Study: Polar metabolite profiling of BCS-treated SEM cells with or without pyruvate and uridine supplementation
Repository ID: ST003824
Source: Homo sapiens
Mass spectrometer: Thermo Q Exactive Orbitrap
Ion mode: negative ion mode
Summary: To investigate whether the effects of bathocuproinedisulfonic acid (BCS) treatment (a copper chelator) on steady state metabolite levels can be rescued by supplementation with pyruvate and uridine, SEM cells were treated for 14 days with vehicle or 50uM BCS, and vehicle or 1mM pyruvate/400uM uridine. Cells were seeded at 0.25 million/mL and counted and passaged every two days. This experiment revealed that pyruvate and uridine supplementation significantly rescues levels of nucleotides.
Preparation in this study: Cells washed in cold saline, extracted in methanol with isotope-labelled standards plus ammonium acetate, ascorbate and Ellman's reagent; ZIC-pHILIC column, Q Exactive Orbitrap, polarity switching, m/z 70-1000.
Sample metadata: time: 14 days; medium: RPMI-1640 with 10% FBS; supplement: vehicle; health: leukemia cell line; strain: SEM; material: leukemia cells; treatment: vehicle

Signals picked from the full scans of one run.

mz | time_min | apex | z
149.009 | 12.47 | 1.1e5 | -
368.999 | 12.47 | 7.8e4 | -
220.147 | 12.47 | 7.7e4 | -
566.082 | 12.47 | 6.6e4 | -
382.052 | 12.47 | 6.6e4 | -
268.991 | 12.47 | 6.5e4 | -
245.039 | 12.47 | 6.1e4 | -
224.028 | 12.47 | 5.9e4 | -
226.018 | 12.50 | 8.0e5 | 1
212.002 | 12.50 | 7.7e5 | -
174.012 | 12.50 | 1.5e5 | -
385.062 | 12.50 | 5.8e4 | -
87.009 | 12.52 | 3.6e5 | -
153.991 | 12.52 | 2.1e5 | -
92.022 | 12.52 | 1.3e5 | -
185.082 | 12.52 | 1.2e5 | -
286.068 | 12.52 | 1.0e5 | 1
169.087 | 12.52 | 9.0e4 | -
500.972 | 12.52 | 8.6e4 | -
159.066 | 12.52 | 7.4e4 | -
276.983 | 12.52 | 7.2e4 | -
201.981 | 12.52 | 6.3e4 | -
304.079 | 12.54 | 3.8e5 | 1
85.029 | 12.55 | 5.0e5 | -
170.995 | 12.55 | 9.3e4 | -
157.051 | 12.55 | 8.8e4 | -
127.076 | 12.55 | 8.6e4 | -
166.014 | 12.55 | 8.4e4 | -
166.040 | 12.55 | 7.5e4 | -
124.023 | 12.55 | 6.5e4 | -
228.204 | 12.55 | 6.0e4 | -
143.035 | 12.55 | 5.7e4 | -
351.057 | 12.57 | 1.0e5 | 1
80.965 | 12.57 | 5.6e5 | -
87.045 | 12.57 | 3.7e5 | -
349.041 | 12.57 | 1.8e5 | 1
339.057 | 12.57 | 1.3e5 | -
122.025 | 12.57 | 1.1e5 | -
354.960 | 12.57 | 1.0e5 | -
233.030 | 12.57 | 8.9e4 | -
